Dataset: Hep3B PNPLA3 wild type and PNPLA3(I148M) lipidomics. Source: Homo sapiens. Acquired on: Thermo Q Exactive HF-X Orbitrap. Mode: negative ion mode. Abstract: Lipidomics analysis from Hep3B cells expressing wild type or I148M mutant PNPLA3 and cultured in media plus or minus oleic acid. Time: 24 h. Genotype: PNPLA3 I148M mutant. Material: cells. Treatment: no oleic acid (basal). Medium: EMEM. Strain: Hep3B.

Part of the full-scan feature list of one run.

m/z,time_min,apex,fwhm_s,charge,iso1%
212.965,19.97,3.7e4,42,-,-
277.144,19.97,3.6e4,78,-,-
286.027,19.98,1.8e5,86,-,-
302.832,19.98,4.3e4,10,-,-
557.502,19.98,4.0e4,24,-,-
443.062,19.98,3.5e4,25,-,-
229.937,19.98,3.5e4,43,-,-
653.609,19.98,3.4e4,18,-,-
1378.983,19.99,8.5e4,11,-,-
242.176,19.99,5.8e4,22,-,-
248.985,19.99,5.1e4,16,-,-
231.985,19.99,4.8e4,8,-,-
540.905,19.99,4.1e4,16,-,-
462.879,19.99,3.9e4,10,-,-
1493.963,19.99,3.4e4,10,-,-
607.604,20.01,1.4e5,100,-,-
588.898,20.01,1.3e5,35,-,-
532.942,20.01,3.8e4,17,-,-
520.887,20.01,3.7e4,7,-,-
1457.030,20.02,1.4e5,17,1,58
578.869,20.02,4.6e4,36,-,-
230.986,20.02,3.8e4,94,-,-
412.388,20.02,3.7e4,20,-,-
839.619,20.06,4.7e4,8,-,-
248.988,20.06,3.5e4,6,-,-
797.603,20.07,1.6e5,10,1,55
275.076,20.07,3.7e4,29,-,-
860.590,20.08,1.0e5,9,-,-
757.647,20.08,3.8e4,7,-,-
777.633,20.08,3.4e4,4,-,-
656.885,20.10,1.3e5,32,-,-
364.880,20.10,4.5e4,13,-,-
769.570,20.10,4.0e4,6,-,-
672.860,20.10,3.9e4,18,-,-
584.533,20.11,1.2e5,99,-,-
724.873,20.11,4.1e4,27,-,-
248.972,20.13,3.0e5,7,-,-
612.564,20.13,9.9e4,50,-,-
695.655,20.13,6.6e4,27,-,-
572.924,20.13,4.9e4,12,-,-
674.934,20.13,4.7e4,7,-,-
773.642,20.14,3.6e4,13,-,-
457.388,20.16,6.6e4,99,-,-
510.881,20.16,6.5e4,20,-,-
556.880,20.16,5.5e4,34,-,-
606.948,20.16,5.0e4,32,-,-
401.925,20.16,4.8e4,19,-,-
572.853,20.16,4.0e4,19,-,-
566.902,20.16,4.0e4,28,-,-
553.502,20.16,4.0e4,11,-,-
352.988,20.16,3.7e4,34,-,-
650.868,20.16,3.4e4,8,-,-
514.893,20.17,1.4e5,61,-,-
468.896,20.17,1.2e5,7,-,-
442.894,20.17,1.1e5,6,-,-
469.913,20.17,4.3e4,18,-,-
587.472,20.17,3.6e4,51,-,-
446.906,20.19,2.2e5,35,-,-
368.889,20.19,6.2e4,15,-,-
1418.011,20.19,4.9e4,12,1,107
226.985,20.19,3.7e4,38,-,-
348.954,20.20,1.1e5,36,-,-
430.069,20.20,9.6e4,31,-,-
464.955,20.20,5.2e4,35,-,-
272.019,20.20,4.8e4,18,-,-
440.889,20.20,4.0e4,13,-,-
207.088,20.22,6.0e4,30,-,-
300.902,20.22,5.3e4,16,-,-
925.750,20.22,4.9e4,5,-,-
581.138,20.22,4.5e4,30,-,-
228.963,20.22,4.1e4,7,-,-
299.026,20.22,3.6e4,5,-,-
875.735,20.23,9.2e4,5,1,76
439.888,20.23,4.9e4,14,-,-
223.028,20.23,4.3e4,11,-,-
280.967,20.23,4.2e4,14,-,-
371.045,20.23,3.6e4,12,-,-
729.651,20.23,3.6e4,7,-,-
210.969,20.23,3.5e4,18,-,-
248.948,20.25,2.7e5,14,-,-
248.932,20.25,6.9e4,13,-,-
248.984,20.25,6.6e4,13,-,-
901.750,20.25,5.5e4,6,-,-
429.150,20.25,5.5e4,8,-,-
328.904,20.25,4.4e4,7,-,-
227.967,20.25,4.3e4,8,-,-
645.150,20.25,4.0e4,96,-,-
260.916,20.25,4.0e4,11,-,-
673.480,20.25,3.6e4,46,-,-
248.975,20.26,2.3e5,13,-,-
204.970,20.26,2.0e5,14,-,-
214.498,20.26,9.3e4,9,-,-
336.942,20.26,8.4e4,13,-,-
849.719,20.26,7.0e4,5,-,-
248.713,20.26,5.9e4,14,-,-
248.927,20.26,5.8e4,55,-,-
266.932,20.26,5.8e4,14,-,-
330.993,20.26,5.3e4,13,-,-
372.902,20.26,5.3e4,25,-,-
298.957,20.26,5.1e4,33,-,-
317.965,20.26,4.9e4,13,-,-
285.909,20.26,4.9e4,11,-,-
296.950,20.26,4.6e4,5,-,-
394.892,20.26,4.5e4,12,-,-
289.201,20.26,4.0e4,18,-,-
651.630,20.26,4.0e4,20,-,-
379.156,20.26,3.6e4,12,-,-
265.938,20.26,3.5e4,9,-,-
362.941,20.28,1.4e5,15,-,-
250.108,20.28,1.2e5,9,-,-
247.820,20.28,1.2e5,10,-,-
332.922,20.29,1.6e5,15,-,-
402.985,20.29,1.4e5,37,-,-
236.105,20.29,6.2e4,159,-,-
396.968,20.29,5.9e4,15,-,-
542.486,20.29,4.7e4,67,-,-
212.965,20.29,3.7e4,11,-,-
396.891,20.29,3.5e4,34,-,-
302.829,20.29,3.5e4,43,-,-
462.880,20.31,4.1e4,33,-,-
324.968,20.31,4.0e4,25,-,-
249.033,20.32,1.9e5,8,-,-
248.989,20.32,7.2e4,9,-,-
460.118,20.32,4.9e4,29,-,-
506.982,20.32,4.7e4,33,-,-
265.951,20.32,4.5e4,37,-,-
522.914,20.34,6.4e4,23,-,-
488.893,20.34,5.2e4,23,-,-
444.891,20.34,4.2e4,22,-,-
528.470,20.35,1.8e5,125,-,-
273.980,20.35,6.6e4,30,-,-
556.881,20.35,5.6e4,11,-,-
390.881,20.35,4.2e4,13,-,-
453.926,20.35,4.0e4,39,-,-
587.471,20.35,3.4e4,18,-,-
1432.026,20.37,1.0e5,12,1,67
624.868,20.37,4.7e4,21,-,-
1458.038,20.37,3.9e4,16,1,90
512.879,20.37,3.7e4,20,-,-
1407.012,20.37,3.4e4,12,-,-
813.598,20.38,2.4e5,19,1,42
762.602,20.38,8.5e4,21,1,43
859.588,20.38,8.2e4,18,1,67
540.905,20.38,4.8e4,24,-,-
504.865,20.38,3.9e4,21,-,-
578.869,20.40,5.7e4,21,-,-
679.661,20.40,3.9e4,8,-,-
604.872,20.41,6.7e4,21,-,-
622.623,20.43,7.9e4,97,-,-
640.595,20.43,7.0e4,77,-,-
672.860,20.43,5.2e4,16,-,-
798.606,20.43,5.0e4,20,-,-
742.633,20.43,3.8e4,9,-,-
582.880,20.44,7.8e4,26,-,-
248.984,20.44,5.8e4,7,-,-
572.924,20.44,5.7e4,21,-,-
364.880,20.44,5.1e4,21,-,-
526.854,20.44,4.4e4,13,-,-
572.853,20.44,4.3e4,12,-,-
418.959,20.44,3.4e4,30,-,-
539.505,20.46,4.3e4,23,-,-
625.577,20.46,3.7e4,29,-,-
594.843,20.46,3.5e4,13,-,-
536.884,20.47,1.6e5,47,-,-
442.894,20.49,1.1e5,24,-,-
401.925,20.49,7.1e4,15,-,-
400.909,20.50,1.6e5,37,-,-
248.885,20.50,1.4e5,21,-,-
510.881,20.50,8.8e4,21,-,-
248.969,20.50,7.6e4,20,-,-
410.951,20.50,6.0e4,21,-,-
674.934,20.50,4.7e4,21,-,-
392.956,20.50,4.4e4,37,-,-
227.967,20.50,4.0e4,7,-,-
738.583,20.50,3.4e4,19,-,-
306.919,20.51,1.8e5,37,-,-
656.885,20.51,1.8e5,21,-,-
249.031,20.51,1.7e5,17,-,-
430.928,20.51,6.0e4,19,-,-
352.988,20.51,5.3e4,14,-,-
376.904,20.51,5.2e4,36,-,-
503.935,20.51,4.6e4,16,-,-
498.916,20.51,4.6e4,33,-,-
532.943,20.51,4.5e4,24,-,-
650.868,20.51,4.2e4,22,-,-
639.593,20.53,1.2e5,95,-,-
469.913,20.53,5.4e4,21,-,-
513.451,20.55,9.9e4,40,-,-
597.546,20.55,5.1e4,29,-,-
486.423,20.55,4.2e4,20,-,-
696.658,20.55,3.7e4,20,-,-
588.898,20.56,1.7e5,22,-,-
248.891,20.56,1.4e5,13,-,-
556.502,20.56,1.4e5,100,1,29
569.514,20.56,7.3e4,28,-,-
724.873,20.56,4.0e4,17,-,-
735.582,20.58,1.5e5,22,-,-
436.949,20.58,8.9e4,27,-,-
296.893,20.58,7.9e4,23,-,-
367.961,20.58,6.1e4,38,-,-
794.632,20.58,3.9e4,5,-,-
521.913,20.59,2.6e5,24,-,-
274.977,20.59,2.2e5,24,-,-
797.603,20.59,1.1e5,19,-,-
715.613,20.59,6.1e4,19,-,-
606.947,20.59,5.9e4,24,-,-
566.902,20.59,4.6e4,18,-,-
956.866,20.59,4.6e4,5,-,-
546.927,20.59,4.0e4,18,-,-
815.604,20.59,3.6e4,16,-,-
683.655,20.59,3.4e4,13,-,-
470.972,20.60,1.2e5,24,-,-
538.959,20.60,1.0e5,22,-,-
714.624,20.60,4.8e4,14,-,-
585.535,20.60,3.5e4,8,-,-
635.635,20.62,1.2e5,95,-,-
280.898,20.62,6.8e4,25,-,-
369.965,20.62,5.5e4,36,-,-
472.917,20.62,4.8e4,36,-,-
930.849,20.62,4.4e4,11,1,61
295.952,20.62,4.1e4,64,-,-
460.943,20.62,3.6e4,21,-,-
657.474,20.62,3.5e4,21,-,-
621.619,20.64,1.6e5,94,-,-
374.907,20.64,1.6e5,26,-,-
333.938,20.64,8.1e4,35,-,-
248.984,20.64,6.7e4,5,-,-
308.916,20.64,6.3e4,33,-,-
757.647,20.64,4.6e4,6,-,-
582.531,20.64,4.6e4,24,-,-
979.798,20.64,4.4e4,10,-,-
436.877,20.64,4.2e4,32,-,-
240.928,20.67,3.8e4,37,-,-
243.160,20.67,3.8e4,21,-,-
953.782,20.68,1.0e5,6,1,54
929.781,20.69,1.5e5,4,1,66
303.913,20.69,5.8e4,26,-,-
211.097,20.69,5.7e4,107,-,-
243.947,20.69,3.9e4,23,-,-
248.988,20.71,7.6e4,28,-,-
207.102,20.71,3.8e4,11,-,-
251.092,20.71,3.5e4,16,-,-
375.067,20.71,3.4e4,12,-,-
927.766,20.72,1.1e5,4,1,54
356.144,20.72,4.6e4,16,-,-
893.738,20.72,4.4e4,4,1,56
225.897,20.72,4.4e4,15,-,-
404.929,20.74,9.0e4,13,-,-
225.007,20.74,6.8e4,10,-,-
268.954,20.74,3.7e4,28,-,-
228.963,20.74,3.6e4,13,-,-
249.978,20.75,2.6e5,612,-,-
226.966,20.75,2.2e5,11,-,-
336.942,20.75,8.2e4,13,-,-
215.005,20.75,5.1e4,10,-,-
299.026,20.75,3.7e4,12,-,-
249.028,20.77,7.3e4,5,-,-
387.102,20.77,3.4e4,15,-,-
248.889,20.78,1.9e5,16,-,-
851.735,20.78,8.2e4,4,-,-
429.150,20.78,6.2e4,12,-,-
224.999,20.78,3.7e4,12,-,-
239.903,20.78,3.4e4,11,-,-
248.980,20.80,1.1e5,8,-,-
317.951,20.80,7.7e4,38,-,-
239.092,20.80,7.5e4,119,-,-
248.713,20.80,4.6e4,5,-,-
249.033,20.81,2.3e5,17,-,-
214.498,20.81,8.7e4,46,-,-
471.404,20.81,6.5e4,29,-,-
394.892,20.81,4.2e4,15,-,-
280.967,20.81,3.4e4,38,-,-
209.927,20.81,3.4e4,12,-,-
521.913,20.83,2.8e5,23,1,24
306.919,20.83,1.9e5,17,-,-
446.906,20.83,1.8e5,36,-,-
400.909,20.83,1.5e5,42,-,-
514.893,20.83,1.2e5,24,-,-
248.984,20.83,8.6e4,5,-,-
464.955,20.83,5.1e4,16,-,-
514.454,20.83,4.5e4,28,-,-
328.904,20.83,4.0e4,15,-,-
299.259,20.83,3.6e4,70,-,-
692.701,20.83,3.5e4,54,-,-
250.116,20.83,3.5e4,18,-,-
747.761,20.84,3.7e4,16,-,-
350.971,20.84,3.5e4,12,-,-
499.436,20.86,2.8e5,182,-,-
588.898,20.86,1.8e5,20,-,-
248.931,20.86,6.8e4,12,-,-
392.956,20.86,4.4e4,20,-,-
390.881,20.86,3.7e4,13,-,-
460.943,20.87,3.9e4,20,-,-
762.601,20.89,8.3e4,21,-,-
715.613,20.89,5.4e4,21,-,-
248.969,20.90,8.9e4,7,-,-
512.879,20.90,4.5e4,15,-,-
444.891,20.90,4.4e4,19,-,-
640.912,20.90,4.0e4,19,-,-
442.894,20.92,1.1e5,21,-,-
578.869,20.92,7.3e4,20,-,-
650.868,20.92,4.4e4,18,-,-
714.623,20.92,4.3e4,21,-,-
296.893,20.93,1.2e5,26,-,-
606.947,20.93,7.0e4,20,-,-
367.961,20.93,6.9e4,23,-,-
453.926,20.93,4.3e4,36,-,-
486.946,20.93,4.1e4,11,-,-
274.977,20.95,2.4e5,24,-,-
249.029,20.95,1.2e5,7,-,-
582.880,20.95,7.9e4,22,-,-
636.638,20.95,6.2e4,44,-,-
556.881,20.95,5.6e4,20,-,-
600.930,20.95,4.0e4,19,-,-
728.603,20.95,3.5e4,12,-,-
374.907,20.96,1.4e5,24,-,-
611.562,20.98,1.9e5,25,1,49
410.952,20.98,6.9e4,21,-,-
546.926,20.98,4.2e4,17,-,-
351.987,20.98,3.4e4,7,-,-
536.884,20.99,1.8e5,25,-,-
604.872,20.99,7.6e4,20,-,-
401.925,20.99,6.0e4,22,-,-
503.936,20.99,3.5e4,19,-,-
624.868,21.01,5.1e4,19,-,-
322.893,21.01,3.4e4,20,-,-
724.873,21.02,5.6e4,19,-,-
674.935,21.02,5.3e4,21,-,-
510.881,21.04,9.2e4,21,-,-
737.581,21.04,8.2e4,21,-,-
958.881,21.04,6.7e4,5,1,64
719.586,21.04,5.4e4,20,-,-
672.859,21.04,4.9e4,18,-,-
839.618,21.04,4.2e4,15,-,-
813.598,21.05,2.3e5,20,-,-
736.585,21.05,9.8e4,21,-,-
859.587,21.05,8.7e4,14,1,63
364.879,21.05,5.1e4,19,-,-
625.577,21.05,4.2e4,12,-,-
582.531,21.05,3.8e4,20,-,-
797.603,21.07,1.5e5,11,1,46
793.629,21.07,9.6e4,11,1,44
667.624,21.07,9.2e4,23,-,-
843.592,21.07,4.1e4,19,-,-
646.857,21.07,4.0e4,18,-,-
280.898,21.08,7.1e4,22,-,-
566.902,21.08,5.2e4,19,-,-
656.885,21.10,1.9e5,21,-,-
735.582,21.10,1.6e5,23,-,-
814.601,21.10,1.5e5,18,1,29
695.655,21.10,7.8e4,26,-,-
572.925,21.10,6.1e4,20,-,-
763.605,21.10,5.3e4,16,-,-
529.471,21.10,3.8e4,21,-,-
538.960,21.11,1.1e5,22,-,-
229.905,21.11,7.5e4,65,-,-
932.864,21.11,6.2e4,5,1,73
295.951,21.11,5.0e4,9,-,-
369.965,21.11,4.2e4,21,-,-
488.893,21.11,4.2e4,19,-,-
773.642,21.11,3.9e4,20,-,-
688.957,21.11,3.6e4,20,-,-
597.546,21.13,5.4e4,31,-,-
469.913,21.13,5.4e4,21,-,-
376.904,21.13,5.3e4,25,-,-
352.988,21.13,5.3e4,21,-,-
214.501,21.14,7.3e4,15,-,-
297.059,21.14,5.1e4,35,-,-
248.714,21.14,4.1e4,9,-,-
265.951,21.15,5.2e4,35,-,-
300.902,21.15,4.5e4,10,-,-
751.717,21.15,4.2e4,17,-,-
673.482,21.15,3.4e4,12,-,-
248.980,21.17,1.1e5,21,-,-
265.937,21.17,5.6e4,7,-,-
696.657,21.17,5.1e4,12,-,-
328.980,21.17,4.3e4,13,-,-
330.036,21.17,3.6e4,22,-,-
931.799,21.18,1.5e5,5,1,65
248.936,21.18,7.0e4,16,-,-
357.011,21.18,5.1e4,14,-,-
373.050,21.18,5.0e4,43,-,-
248.941,21.20,9.2e4,12,-,-
210.999,21.20,4.5e4,12,-,-
266.932,21.21,4.9e4,12,-,-
225.007,21.21,4.3e4,12,-,-
905.782,21.23,3.2e5,4,1,72
267.010,21.23,1.7e5,18,-,-
362.941,21.23,1.1e5,12,-,-
429.150,21.23,6.4e4,7,-,-
268.954,21.23,4.1e4,16,-,-
248.884,21.24,1.4e5,10,-,-
404.929,21.24,7.4e4,12,-,-
359.071,21.24,7.0e4,13,-,-
371.901,21.24,6.9e4,12,-,-
285.909,21.24,4.5e4,12,-,-
317.965,21.24,3.8e4,91,-,-
356.144,21.24,3.7e4,22,-,-
402.885,21.24,3.5e4,13,-,-
300.975,21.26,1.8e5,216,-,-
